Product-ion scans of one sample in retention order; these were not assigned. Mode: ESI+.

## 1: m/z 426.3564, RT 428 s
85.029 263
95.087 448
109.105 299
125.098 342
133.087 283
135.114 354
140.069 330
144.102 527
145.113 330
149.138 268
179.987 326
186.098 334
227.130 385
261.127 346
283.183 283
309.270 464
313.284 299
426.357 999

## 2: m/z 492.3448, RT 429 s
100.096 112
104.105 306
109.029 118
139.113 120
155.011 199
161.131 120
165.023 126
180.041 114
184.073 244
260.154 126
303.198 142
320.329 999
321.331 440
332.261 127
338.341 377
378.340 127
418.305 187
419.264 127

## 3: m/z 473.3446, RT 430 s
99.045 69
103.057 71
111.117 83
120.085 103
149.130 85
161.131 67
167.044 71
192.045 90
243.069 74
278.124 74
299.175 95
321.194 82
335.177 72
337.174 104
343.198 74
346.088 69
361.197 69
473.346 999

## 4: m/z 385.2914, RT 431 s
104.113 118
115.076 98
133.066 164
144.011 107
162.943 103
205.094 85
211.070 87
217.107 95
247.237 84
249.150 102
261.172 99
264.233 87
276.129 84
301.159 85
324.323 329
327.340 96
344.201 99
385.291 999

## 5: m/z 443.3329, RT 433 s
104.107 135
110.072 146
116.085 119
125.132 152
140.145 125
146.046 121
147.115 246
154.936 121
163.993 137
184.070 154
239.198 129
243.060 148
261.085 133
279.000 142
337.198 129
359.243 131
441.378 125
443.331 999

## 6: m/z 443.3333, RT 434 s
116.055 98
119.088 100
120.081 100
135.082 93
136.932 145
183.081 126
184.070 103
206.042 93
233.077 100
240.094 109
252.162 103
260.074 107
264.263 150
285.190 125
301.139 100
301.670 93
337.211 95
443.334 999

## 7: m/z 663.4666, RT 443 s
104.107 109
150.057 106
166.051 149
168.065 175
184.073 290
195.117 134
204.078 106
217.156 120
274.097 111
287.312 143
308.231 104
338.249 106
338.340 111
435.202 120
464.377 107
520.505 140
578.876 107
663.464 999

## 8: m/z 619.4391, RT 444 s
104.111 87
109.104 64
127.124 68
133.084 130
181.104 64
184.069 110
196.069 79
286.314 79
291.199 67
303.240 67
308.905 65
333.244 85
349.169 105
350.276 65
428.818 68
487.249 71
550.412 64
619.438 999

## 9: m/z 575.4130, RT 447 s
133.009 35
138.054 54
163.113 44
184.075 234
185.074 34
191.115 32
221.149 33
249.129 39
250.256 34
288.956 36
301.135 33
318.251 33
321.233 32
357.242 35
400.034 40
411.768 33
508.831 31
575.413 999

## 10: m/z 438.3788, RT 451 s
133.085 999
135.087 141
142.048 150
161.023 126
185.155 124
230.115 135
239.146 194
245.225 126
273.003 131
313.204 129
319.192 183
320.194 124
321.208 126
325.200 131
337.205 280
339.225 139
339.309 126
391.385 135

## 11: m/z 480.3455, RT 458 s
98.984 130
115.051 142
155.007 222
167.136 134
184.077 130
198.057 171
237.105 138
286.316 134
295.186 196
300.687 134
308.327 999
309.338 297
309.687 138
326.342 245
339.285 230
342.299 123
362.138 127
441.135 153

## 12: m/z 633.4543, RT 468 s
104.110 112
123.051 136
133.091 114
151.152 120
184.071 419
221.116 161
279.150 124
353.271 130
367.286 116
380.276 116
432.238 114
439.342 114
478.334 155
495.409 167
525.174 142
525.224 132
581.238 475
633.455 999

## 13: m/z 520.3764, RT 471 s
95.087 128
98.985 99
109.100 91
125.135 126
155.010 102
184.071 225
196.203 60
233.107 58
239.189 55
251.141 70
345.234 66
348.362 999
349.365 196
366.374 326
367.374 100
446.340 160
479.338 82
503.371 62

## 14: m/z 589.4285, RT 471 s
95.089 86
104.110 180
121.033 72
179.106 82
202.113 89
231.084 89
258.281 123
259.281 117
286.309 135
292.270 77
305.261 75
387.114 75
426.824 76
484.191 85
495.073 999
495.179 79
496.080 132
589.428 750

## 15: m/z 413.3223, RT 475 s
109.102 51
120.081 65
121.101 52
139.106 59
184.072 52
192.958 52
217.104 108
252.153 58
258.071 62
264.266 59
283.083 51
297.270 51
313.199 119
327.187 56
338.197 51
360.125 53
364.754 56
413.321 999

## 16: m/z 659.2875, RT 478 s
138.053 233
184.073 269
264.269 149
274.092 147
301.139 334
303.098 109
327.226 214
333.225 123
339.221 108
354.262 136
365.232 116
367.298 112
379.284 158
384.244 108
433.158 123
623.452 108
639.324 112
659.288 999

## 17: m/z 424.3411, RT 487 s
91.052 461
98.985 411
107.089 588
119.085 398
121.102 588
133.098 999
139.043 405
147.117 373
149.133 379
161.071 538
173.128 430
184.070 557
203.181 847
207.132 480
215.177 424
263.235 500
277.217 411
298.255 398

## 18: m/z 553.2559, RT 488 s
119.084 117
135.119 122
137.130 122
149.067 135
177.116 117
181.126 131
185.072 135
264.126 124
286.304 130
317.178 117
325.210 110
376.291 104
413.149 131
421.217 110
478.304 119
493.589 119
517.314 117
553.255 999

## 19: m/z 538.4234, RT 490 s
104.108 999
149.026 87
163.144 87
184.073 280
185.079 97
189.161 97
233.071 85
245.222 166
314.200 88
336.373 87
345.253 96
364.788 92
405.299 82
451.184 108
475.335 89
478.358 97
489.362 118
538.427 85

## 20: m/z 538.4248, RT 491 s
102.066 89
104.108 999
104.127 204
105.110 158
124.999 99
133.084 168
137.000 109
141.165 98
151.144 80
164.145 98
177.002 82
184.073 329
267.045 82
309.691 83
321.917 90
383.294 100
462.340 105
538.424 164

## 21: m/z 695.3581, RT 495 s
95.084 70
138.053 73
184.010 69
184.072 999
184.099 89
185.074 190
186.076 106
279.233 79
311.264 65
337.272 101
393.093 94
581.245 478
582.243 101
637.299 589
638.310 166
659.285 256
692.467 66
692.558 121

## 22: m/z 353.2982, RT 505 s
109.099 123
135.122 112
151.081 87
159.119 94
164.148 80
183.132 105
184.072 999
185.080 217
186.082 101
225.101 80
225.227 87
233.086 87
256.270 94
264.273 85
266.321 103
272.166 98
289.250 80
331.224 102

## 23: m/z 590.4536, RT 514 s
95.087 60
97.102 69
104.108 999
105.112 71
105.846 60
166.067 67
181.023 140
184.072 351
186.206 64
235.172 70
240.101 102
286.307 60
300.163 58
307.242 60
321.233 62
394.387 67
588.439 142
590.452 374

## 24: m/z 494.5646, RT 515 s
111.039 72
146.989 86
165.086 69
202.025 72
227.067 99
240.263 75
242.279 84
249.119 82
255.294 140
268.300 85
270.318 103
296.335 80
298.254 99
408.225 88
478.528 89
479.550 89
492.365 73
494.563 999

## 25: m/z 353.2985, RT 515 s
109.103 125
115.083 133
140.145 115
141.113 123
150.076 140
151.147 221
166.061 129
178.176 161
184.073 999
185.076 154
223.166 129
227.217 117
256.260 129
264.266 280
280.157 125
295.183 135
312.321 131
351.322 123

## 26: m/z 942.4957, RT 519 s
204.087 453
274.091 432
275.093 172
292.102 311
366.138 999
367.143 415
454.146 162
520.503 330
521.510 160
521.572 160
528.194 133
550.207 127
569.220 206
570.212 179
657.236 544
658.241 216
690.255 189
731.279 127

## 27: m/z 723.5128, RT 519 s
121.103 39
135.118 34
145.995 34
147.118 39
164.008 112
184.072 999
185.076 85
203.176 45
337.271 459
338.277 56
339.286 85
359.253 43
361.273 49
363.289 56
390.275 58
585.525 235
586.527 90
720.576 31

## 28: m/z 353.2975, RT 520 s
101.045 97
131.094 95
137.130 115
165.156 93
169.116 93
184.072 999
185.078 222
190.122 136
254.152 97
257.270 99
264.266 109
266.274 104
267.279 113
270.326 93
280.064 104
305.210 93
321.301 111
338.332 97

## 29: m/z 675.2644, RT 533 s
146.090 46
165.118 44
184.072 999
185.075 81
215.144 46
229.151 44
264.268 65
279.261 44
313.275 55
365.129 42
407.146 79
408.143 75
409.142 42
492.489 47
537.505 47
673.353 103
673.534 56
675.264 245

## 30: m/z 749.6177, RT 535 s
125.000 34
164.006 78
184.072 999
185.075 180
186.076 44
203.177 34
307.299 33
337.268 60
359.256 147
361.273 238
362.275 61
363.287 49
387.286 57
392.291 88
605.554 39
609.519 42
611.538 95
746.614 45

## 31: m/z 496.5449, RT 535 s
98.997 79
132.109 90
184.073 148
240.263 102
254.283 107
269.300 156
270.323 78
284.953 91
313.264 83
321.280 77
415.326 74
476.473 74
478.539 177
478.583 93
479.539 112
493.898 82
494.566 999
496.548 678

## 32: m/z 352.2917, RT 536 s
104.107 44
109.109 34
123.089 30
123.116 35
125.001 52
129.859 34
161.136 28
164.029 30
184.073 999
185.077 54
256.265 30
264.165 29
264.266 582
265.274 133
305.256 39
307.231 33
307.269 27
317.160 29

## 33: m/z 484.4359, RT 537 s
95.054 103
109.098 95
122.109 112
124.050 98
134.098 91
144.102 255
153.168 117
195.143 101
254.276 103
255.285 96
309.307 120
335.236 93
413.230 98
425.362 265
426.358 172
451.357 98
482.530 210
484.436 999

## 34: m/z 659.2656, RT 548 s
138.063 90
168.073 110
184.071 999
204.082 95
251.015 87
262.243 95
271.202 192
279.117 102
285.130 115
287.311 95
317.128 90
335.169 150
340.295 88
361.216 121
509.180 175
565.247 172
621.301 142
659.272 200

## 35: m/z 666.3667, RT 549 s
97.032 115
134.072 140
138.055 187
144.063 111
168.063 157
223.056 193
231.075 138
264.268 292
271.205 180
335.176 350
366.137 203
509.185 431
510.190 117
511.565 145
566.254 205
621.306 999
622.312 272
643.294 198

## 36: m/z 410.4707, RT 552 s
107.088 51
109.103 115
120.092 54
127.122 53
157.102 55
184.072 129
184.204 54
186.223 54
211.143 61
215.251 70
265.269 54
267.292 55
312.335 76
326.144 56
341.224 54
363.339 52
377.352 71
410.469 999

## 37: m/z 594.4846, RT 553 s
104.108 999
105.107 129
123.088 119
124.083 106
125.004 160
166.066 135
181.034 162
184.073 133
223.199 123
274.085 125
274.263 137
286.138 119
340.295 108
401.339 127
442.222 113
554.370 127
583.625 135
594.488 270

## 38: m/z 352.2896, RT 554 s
95.089 20
109.098 22
124.998 23
166.059 23
184.072 999
185.076 99
186.075 26
256.264 37
264.267 667
265.270 148

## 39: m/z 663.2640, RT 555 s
104.117 116
184.073 999
185.071 276
241.207 132
271.199 99
272.205 83
335.184 81
340.291 85
469.355 90
501.489 99
510.199 110
565.244 128
621.309 755
622.308 150
643.286 89
660.259 83
661.266 148
661.462 81

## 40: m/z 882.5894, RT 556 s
146.981 147
184.070 454
184.103 130
185.071 153
259.129 157
283.014 264
283.280 119
286.317 128
413.268 392
496.303 121
538.517 157
539.524 220
556.528 999
557.532 722
558.541 174
599.234 132
702.556 126
882.591 226

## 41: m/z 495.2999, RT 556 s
125.099 79
180.070 64
184.072 110
195.093 78
240.263 98
242.287 96
254.282 59
256.264 66
258.277 94
268.300 118
272.297 94
282.316 64
286.316 60
478.529 210
479.536 81
492.564 78
493.111 59
495.298 999

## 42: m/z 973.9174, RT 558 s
350.230 136
351.172 153
351.208 217
352.221 187
353.296 132
355.281 198
356.283 138
366.135 187
465.367 134
621.308 639
622.311 224
629.610 132
630.627 153
638.385 132
643.290 999
643.445 145
644.295 409
967.625 143

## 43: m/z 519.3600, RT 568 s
95.087 307
120.079 759
121.090 261
148.098 307
166.084 361
174.089 589
206.060 684
250.058 294
254.247 340
268.299 398
299.055 357
309.262 601
326.287 999
327.291 498
370.337 290
407.852 265
416.345 386
519.364 572

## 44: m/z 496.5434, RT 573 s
119.092 44
129.095 40
134.102 42
174.024 53
184.075 51
240.269 78
254.284 158
258.282 56
264.269 76
265.135 47
268.299 65
269.303 41
272.300 44
272.708 41
478.533 176
480.555 41
494.566 452
496.545 999

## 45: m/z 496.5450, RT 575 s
137.130 44
149.143 48
151.159 49
184.073 100
251.797 50
254.285 100
255.291 42
258.276 118
268.297 118
272.292 68
282.312 99
286.312 58
308.333 60
336.366 66
478.532 145
480.349 42
494.566 303
496.546 999

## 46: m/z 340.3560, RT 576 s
71.019 103
88.078 113
111.117 117
135.057 96
151.115 87
156.141 110
158.155 117
184.073 430
186.052 92
214.098 124
239.134 78
243.079 93
255.138 85
264.265 199
265.261 81
298.306 96
338.341 103
340.354 999

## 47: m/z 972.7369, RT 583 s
149.072 100
264.272 279
282.286 133
366.366 100
463.342 123
465.359 98
469.322 110
600.633 117
612.604 433
613.622 119
630.619 999
631.621 658
633.626 112
648.633 127
653.446 112
725.598 108
810.602 108
955.751 112

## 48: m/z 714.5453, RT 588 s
104.113 47
184.072 999
184.898 47
263.233 65
293.285 139
294.293 75
308.296 69
325.266 50
337.272 324
338.276 135
339.289 109
340.288 50
376.261 50
378.277 175
379.286 45
575.501 119
576.519 97
577.517 140

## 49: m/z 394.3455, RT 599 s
112.020 40
134.097 116
135.096 32
165.161 32
184.070 54
196.203 25
213.132 49
264.269 52
270.179 31
278.171 26
282.224 25
283.223 33
283.856 33
292.264 31
322.243 47
355.174 28
365.787 28
394.345 999

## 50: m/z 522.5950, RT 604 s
95.083 57
105.066 59
141.052 61
184.070 82
191.184 61
241.281 59
251.125 58
268.299 81
272.300 87
286.309 84
480.503 76
481.513 90
482.519 66
506.567 126
519.572 64
520.550 117
520.591 76
522.596 999

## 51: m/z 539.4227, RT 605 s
132.100 201
139.062 112
172.077 237
218.088 111
268.298 111
322.342 161
346.338 146
365.315 114
373.292 123
380.332 999
381.338 147
436.417 205
494.430 116
520.573 163
522.401 126
536.578 155
537.583 231
539.427 251

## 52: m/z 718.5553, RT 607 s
121.103 22
184.072 999
185.074 45
239.233 25
252.271 28
264.265 47
265.266 39
294.286 34
337.274 23
338.271 23
339.293 59
340.290 29
379.269 23
518.491 32
575.503 52
577.517 181
578.521 102
579.531 23

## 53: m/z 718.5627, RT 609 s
135.117 24
184.073 999
185.073 64
261.215 29
264.269 51
293.283 28
308.293 22
338.279 65
339.288 85
378.269 26
519.492 37
572.484 24
575.511 53
576.506 41
576.571 26
577.516 195
578.523 119
579.527 29

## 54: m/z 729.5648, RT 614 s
121.101 71
123.115 69
146.980 78
184.072 999
307.298 55
313.270 51
337.272 593
338.277 91
339.287 316
340.290 72
362.277 88
363.293 41
390.271 48
392.291 78
542.491 42
587.540 118
588.547 72
589.552 73

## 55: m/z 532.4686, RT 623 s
147.117 119
156.139 107
170.154 124
186.022 102
253.107 112
265.145 112
292.223 107
334.308 107
345.135 107
357.331 124
391.185 148
407.355 102
442.281 175
445.464 131
529.455 155
529.532 155
530.475 131
532.466 999

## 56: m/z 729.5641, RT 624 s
95.084 54
111.119 50
184.072 999
307.301 117
335.255 60
337.272 543
338.279 111
339.287 224
341.295 47
362.276 86
364.259 66
390.277 49
392.292 164
523.509 53
587.538 62
588.547 75
589.561 65
667.480 56

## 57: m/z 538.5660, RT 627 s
140.135 76
250.249 260
257.263 129
258.256 70
262.251 999
263.254 209
280.260 192
280.303 77
281.271 110
286.309 118
480.513 70
492.551 146
493.567 92
520.553 92
520.580 114
521.576 82
536.403 158
536.593 397

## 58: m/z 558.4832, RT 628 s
110.069 52
110.109 54
129.074 65
135.075 51
136.033 59
139.153 57
140.116 55
266.272 100
303.021 54
351.258 61
399.233 73
422.853 71
495.337 52
501.387 74
515.437 58
555.398 57
556.477 93
558.484 999

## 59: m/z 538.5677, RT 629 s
123.046 68
123.119 49
250.249 99
262.250 999
263.253 232
264.261 68
265.254 49
280.261 361
280.300 62
281.261 94
282.280 51
282.313 123
299.051 52
492.549 90
521.585 51
535.566 62
536.577 180
536.613 249

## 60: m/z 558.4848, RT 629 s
94.068 63
97.105 67
111.117 66
132.098 55
134.999 54
159.116 67
166.094 67
175.069 77
220.139 57
223.089 65
265.271 95
286.306 54
313.290 56
333.174 55
421.403 58
505.436 55
540.467 61
558.484 999

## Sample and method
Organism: Homo sapiens
Instrument: maXis
This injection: treatment: uncultured sputum; clinical group: cystic fibrosis; material: cystic fibrosis sputum
Title: WinCF pH Experiment Dec 2015
